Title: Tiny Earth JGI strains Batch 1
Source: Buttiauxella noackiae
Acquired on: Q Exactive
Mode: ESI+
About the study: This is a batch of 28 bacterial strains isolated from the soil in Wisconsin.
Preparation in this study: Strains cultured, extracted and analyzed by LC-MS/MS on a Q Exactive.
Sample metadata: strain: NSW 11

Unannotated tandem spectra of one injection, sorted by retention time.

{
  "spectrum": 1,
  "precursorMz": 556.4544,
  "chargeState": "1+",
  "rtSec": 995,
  "ms2": [[57.072, 30], [69.047, 5], [71.088, 26], [73.031, 4], [73.067, 7], [85.104, 19], [87.047, 15], [89.062, 100], [90.066, 4], [105.073, 31], [117.094, 6], [123.027, 6], [131.073, 4], [133.089, 60], [134.092, 4], [151.028, 5], [153.043, 5], [167.023, 6], [169.039, 9], [171.018, 6], [177.116, 21], [185.034, 9], [221.143, 6], [237.139, 4], [343.139, 15], [357.155, 5], [359.179, 7], [517.382, 7]]
}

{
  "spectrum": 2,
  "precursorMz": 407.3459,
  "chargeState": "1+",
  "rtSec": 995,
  "ms2": [[57.072, 34], [58.067, 9], [69.047, 6], [71.088, 29], [73.067, 5], [85.104, 21], [87.047, 13], [89.062, 100], [91.057, 21], [93.039, 25], [105.073, 23], [109.034, 6], [117.094, 5], [133.089, 63], [177.116, 22], [195.127, 5], [209.053, 6], [221.143, 6], [229.007, 13], [239.154, 5], [268.306, 7], [296.301, 5], [325.281, 6], [343.139, 8], [360.370, 19], [379.322, 6], [381.338, 5], [385.301, 7]]
}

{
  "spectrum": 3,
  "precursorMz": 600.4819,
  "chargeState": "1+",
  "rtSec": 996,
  "ms2": [[57.072, 25], [69.047, 6], [71.088, 20], [73.031, 6], [73.067, 8], [80.057, 5], [85.104, 15], [87.047, 19], [89.062, 100], [90.066, 4], [91.057, 5], [102.070, 4], [105.073, 90], [106.076, 7], [117.094, 7], [121.068, 5], [131.074, 6], [133.089, 61], [167.023, 5], [169.039, 5], [177.116, 21], [185.034, 5], [221.143, 7], [225.133, 5], [343.139, 17], [357.155, 8], [359.179, 12], [593.453, 4]]
}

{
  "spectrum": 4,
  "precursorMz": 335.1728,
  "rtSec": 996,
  "ms2": [[57.072, 55], [58.067, 18], [69.072, 16], [71.088, 43], [77.008, 21], [81.072, 19], [83.088, 16], [85.104, 29], [87.047, 18], [89.062, 100], [91.057, 46], [93.039, 52], [95.019, 36], [95.088, 20], [105.073, 70], [109.034, 22], [109.104, 16], [133.089, 75], [167.023, 20], [169.039, 21], [177.116, 33], [185.034, 27], [221.143, 14], [229.007, 16], [237.139, 27], [258.285, 16], [321.234, 21], [332.338, 38]]
}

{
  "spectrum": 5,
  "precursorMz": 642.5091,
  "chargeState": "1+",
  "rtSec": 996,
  "ms2": [[57.072, 12], [69.047, 4], [71.088, 10], [73.031, 4], [73.067, 4], [85.104, 7], [87.047, 14], [89.062, 62], [91.057, 4], [105.073, 100], [106.076, 8], [117.094, 4], [121.068, 4], [131.073, 4], [133.089, 39], [167.023, 3], [177.116, 13], [185.034, 5], [221.143, 4], [225.133, 5], [251.149, 4], [329.197, 4], [343.139, 11], [357.155, 5], [359.179, 11], [611.466, 16], [612.469, 7], [625.482, 6]]
}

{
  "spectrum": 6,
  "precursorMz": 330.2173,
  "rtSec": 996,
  "ms2": [[57.072, 60], [58.067, 18], [69.072, 21], [71.088, 45], [77.008, 20], [81.072, 24], [83.088, 22], [85.104, 29], [87.047, 16], [89.062, 92], [91.057, 49], [93.039, 52], [95.019, 37], [95.088, 29], [97.104, 18], [105.073, 100], [109.034, 20], [109.104, 20], [133.089, 71], [151.028, 13], [167.023, 19], [169.039, 20], [177.116, 31], [185.034, 23], [237.139, 24], [258.285, 23], [286.280, 13], [321.234, 19]]
}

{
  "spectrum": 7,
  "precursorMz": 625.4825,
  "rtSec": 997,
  "ms2": [[57.072, 7], [69.047, 3], [71.088, 5], [73.031, 3], [73.067, 3], [85.104, 3], [87.047, 10], [89.062, 46], [91.057, 2], [102.070, 2], [105.073, 100], [106.076, 8], [117.094, 3], [121.068, 3], [131.073, 3], [131.088, 2], [133.089, 28], [177.116, 9], [221.143, 3], [225.132, 4], [251.149, 3], [329.197, 3], [343.139, 5], [357.155, 2], [359.179, 4], [611.466, 9], [612.469, 4], [625.481, 4]]
}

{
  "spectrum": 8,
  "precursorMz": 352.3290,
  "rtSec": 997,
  "ms2": [[57.072, 17], [58.067, 8], [71.088, 13], [77.008, 9], [81.072, 9], [85.104, 9], [87.047, 7], [89.062, 44], [91.057, 21], [93.039, 22], [95.018, 16], [95.088, 10], [105.073, 100], [106.076, 9], [109.034, 10], [133.089, 37], [167.023, 8], [169.038, 8], [171.142, 7], [177.116, 16], [185.034, 10], [221.143, 8], [229.006, 7], [237.139, 9], [321.234, 7], [332.338, 16], [343.139, 12], [345.326, 7]]
}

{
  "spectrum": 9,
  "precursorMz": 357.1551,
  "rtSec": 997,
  "ms2": [[57.072, 13], [58.067, 7], [69.072, 5], [71.088, 10], [77.008, 6], [81.072, 7], [85.104, 7], [87.046, 6], [89.062, 39], [91.057, 20], [93.039, 20], [95.018, 12], [95.088, 7], [105.073, 100], [106.076, 8], [109.034, 7], [109.104, 5], [133.089, 34], [167.023, 5], [169.038, 5], [171.142, 7], [177.116, 15], [185.034, 7], [221.143, 6], [229.006, 6], [237.139, 6], [332.338, 11], [343.138, 8]]
}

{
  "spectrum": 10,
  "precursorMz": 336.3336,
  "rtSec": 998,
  "ms2": [[57.072, 12], [58.067, 4], [69.072, 5], [71.088, 10], [77.008, 5], [81.072, 6], [83.088, 5], [85.104, 6], [87.047, 5], [89.062, 32], [91.057, 10], [93.039, 12], [95.019, 9], [95.088, 6], [97.104, 4], [105.073, 100], [106.076, 8], [109.034, 5], [109.104, 5], [133.089, 25], [167.023, 5], [169.039, 5], [171.142, 7], [177.116, 10], [185.034, 6], [221.143, 4], [237.139, 5], [332.338, 5]]
}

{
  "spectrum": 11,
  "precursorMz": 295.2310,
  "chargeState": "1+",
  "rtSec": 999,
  "ms2": [[57.072, 10], [67.056, 3], [69.072, 6], [71.088, 7], [77.008, 3], [81.072, 7], [83.088, 6], [85.104, 5], [87.046, 3], [89.062, 18], [91.057, 5], [93.039, 9], [95.018, 5], [95.088, 8], [97.104, 5], [105.073, 100], [106.076, 8], [109.034, 4], [109.104, 5], [121.104, 2], [123.120, 3], [133.089, 16], [167.023, 3], [169.038, 3], [177.116, 7], [185.034, 4], [221.143, 3], [237.139, 5]]
}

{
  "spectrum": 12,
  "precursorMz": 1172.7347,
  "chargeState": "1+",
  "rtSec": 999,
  "ms2": [[87.047, 16], [89.062, 61], [105.073, 100], [106.076, 8], [117.094, 4], [121.068, 4], [131.073, 5], [131.089, 10], [133.089, 42], [147.084, 4], [177.116, 12], [225.132, 13], [251.149, 20], [252.152, 4], [253.164, 5], [329.197, 14], [330.200, 4], [343.139, 11], [357.155, 7], [373.224, 4], [477.289, 5], [611.466, 6], [625.481, 4], [663.288, 4], [677.303, 5], [1089.635, 6], [1133.662, 9], [1134.665, 6]]
}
